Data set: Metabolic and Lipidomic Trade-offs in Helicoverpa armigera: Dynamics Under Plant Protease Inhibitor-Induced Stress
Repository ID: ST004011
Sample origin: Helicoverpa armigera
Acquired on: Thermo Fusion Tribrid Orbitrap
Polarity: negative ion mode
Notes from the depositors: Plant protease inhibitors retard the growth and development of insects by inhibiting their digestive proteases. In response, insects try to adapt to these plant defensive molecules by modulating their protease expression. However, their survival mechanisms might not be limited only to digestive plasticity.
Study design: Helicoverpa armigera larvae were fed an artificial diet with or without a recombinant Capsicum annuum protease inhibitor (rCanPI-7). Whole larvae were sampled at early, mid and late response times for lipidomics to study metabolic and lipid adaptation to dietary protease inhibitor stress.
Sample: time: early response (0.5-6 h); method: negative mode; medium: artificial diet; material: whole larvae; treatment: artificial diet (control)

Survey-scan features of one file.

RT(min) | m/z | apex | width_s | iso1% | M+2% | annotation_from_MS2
1.51 | 536.2993 | 1.8e5 | 11 | 27 | 5 | LPC 16:2, C24H46NO7P [M+HCOO]-
1.51 | 569.2732 | 1.4e5 | 14 | 31 | 6 | LPI 16:1, C25H47O12P [M-H]-
1.51 | 341.2442 | 1.3e5 | 11 | 15 | - | C18H33N2O4-
1.54 | 494.2523 | 2.2e5 | 12 | 25 | 4 | C22H41NO9P-
1.54 | 413.2543 | 1.3e5 | 14 | 30 | - |
1.57 | 425.3021 | 1.2e6 | 12 | 25 | 4 | C23H41N2O5-
1.57 | 293.2121 | 2.4e5 | 12 | 20 | - | C18H29O3-
1.57 | 309.1744 | 2.1e5 | 11 | 17 | - |
1.60 | 663.2764 | 5.1e5 | 9 | 32 | 6 | C30H48O14P-
1.60 | 731.2642 | 1.8e5 | 7 | 29 | - |
1.60 | 379.2601 | 9.6e4 | 11 | 22 | - |
1.66 | 595.2896 | 1.3e7 | 19 | 30 | 6 |
1.66 | 476.2764 | 1.9e6 | 16 | 22 | 3 |
1.66 | 586.3159 | 1.8e5 | 14 | 29 | - | LPC 20:5, C28H48NO7P [M+HCOO]-
1.66 | 1116.5648 | 9.4e4 | 16 | 54 | 18 |
1.72 | 562.3156 | 7.9e6 | 14 | 31 | 6 | LPC 18:3, C26H48NO7P [M+HCOO]-
1.72 | 311.1688 | 1.9e6 | 19 | 18 | 4 | C17H27O3S-
1.72 | 949.5333 | 3.2e5 | 12 | 49 | 15 |
1.72 | 991.5804 | 2.5e5 | 11 | 53 | 18 |
1.72 | 1070.5594 | 1.7e5 | 14 | 53 | 17 |
1.72 | 1037.5859 | 1.1e5 | 11 | 66 | - | C50H91N2O16P2-
1.75 | 474.2632 | 2.1e7 | 16 | 25 | 11 |
1.75 | 520.2684 | 1.1e7 | 19 | 27 | 5 | C24H43NO9P-
1.75 | 542.2502 | 7.2e5 | 23 | 26 | 4 |
1.75 | 498.2628 | 3.6e5 | 16 | 26 | 4 | LPE 20:5, C25H42NO7P [M-H]-
1.75 | 995.5386 | 2.8e5 | 14 | 49 | 17 |
1.75 | 630.3028 | 1.9e5 | 19 | - | - | C28H50NNaO11P-
1.75 | 598.2961 | 1.3e5 | 21 | - | - |
1.75 | 353.2004 | 1.2e5 | 12 | 15 | - |
1.78 | 790.5249 | 2.4e5 | 11 | 40 | 11 |
1.81 | 315.2539 | 2.9e6 | 12 | 20 | 2 |
1.81 | 405.2758 | 1.5e6 | 14 | 25 | 3 |
1.81 | 512.2996 | 4.1e5 | 14 | 25 | 4 |
1.81 | 351.2307 | 1.3e5 | 11 | 20 | 35 |
1.83 | 507.2728 | 1.6e6 | 16 | 28 | 4 |
1.83 | 586.4694 | 2.2e5 | 9 | 34 | - |
1.83 | 534.2838 | 1.4e5 | 16 | 21 | - | C23H46NNaO9P-
1.83 | 550.3154 | 9.6e4 | 14 | 29 | - | LPC 17:2, C25H48NO7P [M+HCOO]-
1.86 | 270.2075 | 2.3e6 | 12 | 16 | 1 |
1.86 | 485.0685 | 2.7e5 | 14 | 16 | 9 |
